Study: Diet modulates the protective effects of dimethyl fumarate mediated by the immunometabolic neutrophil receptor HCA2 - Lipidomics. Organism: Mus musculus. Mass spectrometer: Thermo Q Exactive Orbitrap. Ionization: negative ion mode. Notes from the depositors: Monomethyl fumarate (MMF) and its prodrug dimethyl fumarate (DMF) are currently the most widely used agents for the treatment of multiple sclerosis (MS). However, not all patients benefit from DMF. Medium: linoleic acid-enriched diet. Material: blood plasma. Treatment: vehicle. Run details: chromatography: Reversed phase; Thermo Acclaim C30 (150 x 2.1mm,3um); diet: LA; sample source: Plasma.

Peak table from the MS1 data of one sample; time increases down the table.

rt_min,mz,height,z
16.23,1046.639,2.0e5,1
16.23,918.585,2.0e5,1
16.23,924.673,1.7e5,-
16.23,892.694,1.7e5,-
16.23,632.600,1.5e5,1
16.23,1054.560,1.4e5,1
16.23,956.652,1.3e5,-
16.23,1114.627,1.3e5,1
16.23,956.710,1.2e5,-
16.23,918.728,1.2e5,-
16.23,1137.738,1.2e5,1
16.23,926.613,1.1e5,-
16.23,634.616,1.0e5,-
16.23,900.636,8.5e4,1
16.23,1182.614,8.3e4,-
16.23,1258.521,7.5e4,-
16.23,992.662,6.9e4,-
16.29,942.689,9.0e5,1
16.29,864.673,6.8e5,1
16.29,824.581,4.1e5,1
16.29,960.560,2.4e5,-
16.29,892.568,2.3e5,1
16.29,1028.544,1.9e5,1
16.29,986.573,1.6e5,1
16.29,1096.532,1.5e5,1
16.29,693.548,1.4e5,-
16.29,1122.547,1.2e5,1
16.29,1164.519,1.2e5,-
16.29,714.846,1.2e5,-
16.29,1190.535,1.1e5,-
16.29,1078.666,9.8e4,-
16.29,1232.505,9.4e4,-
16.29,932.663,8.1e4,-
16.29,1056.743,7.3e4,-
16.29,1146.654,6.9e4,-
16.29,311.202,6.2e4,-
16.29,878.592,6.2e4,-
16.29,633.115,6.0e4,-
16.29,701.102,5.8e4,-
16.29,596.898,4.7e4,-
16.29,716.843,4.7e4,-
16.33,588.899,9.1e5,1
16.33,520.912,8.2e5,1
16.33,361.164,6.5e5,1
16.33,656.888,5.2e5,1
16.33,602.915,3.6e5,1
16.33,452.924,3.2e5,-
16.33,724.875,3.1e5,1
16.33,534.927,3.0e5,-
16.33,922.694,2.5e5,1
16.33,664.628,2.5e5,1
16.33,670.903,2.2e5,1
16.33,578.871,2.2e5,-
16.33,792.863,2.1e5,-
16.33,710.634,2.0e5,-
16.33,378.154,1.8e5,-
16.33,682.638,1.7e5,-
16.33,316.948,1.7e5,-
16.33,293.176,1.7e5,-
16.33,384.936,1.6e5,-
16.33,738.891,1.6e5,-
16.33,1510.940,1.6e5,1
16.33,510.883,1.6e5,-
16.33,646.858,1.5e5,-
16.33,466.939,1.3e5,-
16.33,806.878,1.2e5,-
16.33,315.042,1.1e5,-
16.33,820.648,1.1e5,1
16.33,680.623,8.0e4,-
16.33,605.890,7.8e4,-
16.33,537.902,7.5e4,-
16.33,592.887,7.3e4,-
16.33,429.152,7.2e4,-
16.33,632.926,7.2e4,-
16.33,565.127,7.0e4,-
16.33,564.938,6.9e4,-
16.33,582.883,6.7e4,-
16.33,1187.754,6.3e4,1
16.33,524.899,6.3e4,-
16.33,630.887,6.2e4,-
16.33,660.874,6.2e4,-
16.33,497.139,5.9e4,-
16.33,580.868,5.8e4,-
16.33,616.931,5.6e4,-
16.33,698.875,5.6e4,-
16.33,648.857,5.2e4,-
16.33,673.878,5.1e4,-
16.33,512.880,5.0e4,-
16.33,442.895,4.7e4,-
16.33,650.870,4.7e4,-
16.33,496.950,4.5e4,-
16.33,297.153,4.4e4,-
16.33,548.943,4.3e4,-
16.39,652.628,6.9e5,1
16.39,688.605,1.8e5,-
16.39,782.835,8.9e4,-
16.39,852.610,6.9e4,-
16.39,850.822,6.6e4,-
16.39,728.861,5.0e4,-
16.39,741.866,4.2e4,-
